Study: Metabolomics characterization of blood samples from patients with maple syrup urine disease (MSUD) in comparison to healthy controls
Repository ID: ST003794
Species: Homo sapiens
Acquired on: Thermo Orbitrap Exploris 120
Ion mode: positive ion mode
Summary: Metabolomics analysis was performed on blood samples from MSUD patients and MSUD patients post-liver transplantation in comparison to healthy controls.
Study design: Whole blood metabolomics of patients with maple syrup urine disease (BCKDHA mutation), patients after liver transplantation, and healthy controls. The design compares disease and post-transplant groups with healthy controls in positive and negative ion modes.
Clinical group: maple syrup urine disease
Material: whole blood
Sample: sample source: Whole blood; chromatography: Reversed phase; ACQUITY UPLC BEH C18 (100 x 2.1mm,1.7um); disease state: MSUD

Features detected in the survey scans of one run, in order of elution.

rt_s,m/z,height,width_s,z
70,344.1469,1.4e5,3,-
70,88.0758,1.3e5,4,-
70,246.1448,8.5e5,3,1
70,380.1124,7.3e5,5,-
70,329.1594,2.7e5,16,-
70,327.0543,2.1e5,4,-
70,235.9324,2.1e5,5,-
70,351.5272,1.7e5,10,-
70,307.1130,2.0e5,4,-
70,307.0484,1.8e5,3,-
70,283.2629,1.7e5,6,-
70,158.0812,1.3e5,3,-
70,355.0118,1.3e5,7,-
71,307.0615,4.3e5,3,-
71,74.0600,1.8e5,2,-
71,130.9046,1.4e5,5,-
71,68.1292,1.3e6,1,-
71,261.1445,1.9e5,5,-
71,500.0806,1.6e5,5,-
71,205.0641,7.8e5,4,-
71,171.1128,3.1e5,4,-
71,179.0486,1.5e5,4,-
71,335.5441,1.5e5,2,-
72,114.0551,1.8e5,3,-
72,307.0574,1.8e5,5,-
72,289.9660,1.2e5,2,-
72,90.0551,2.2e5,5,-
72,155.0815,2.0e5,4,-
72,317.0847,1.7e5,9,-
73,133.0991,8.9e5,4,-
73,268.1406,1.4e5,5,-
73,338.0655,1.2e5,5,-
73,69.0698,5.1e5,7,-
73,249.6316,2.2e5,6,2
73,68.2407,2.1e5,3,-
73,204.1230,2.0e5,2,-
73,350.0153,1.7e5,18,-
73,127.0392,1.6e5,9,-
73,306.0758,1.3e5,4,-
73,223.9884,3.5e5,15,-
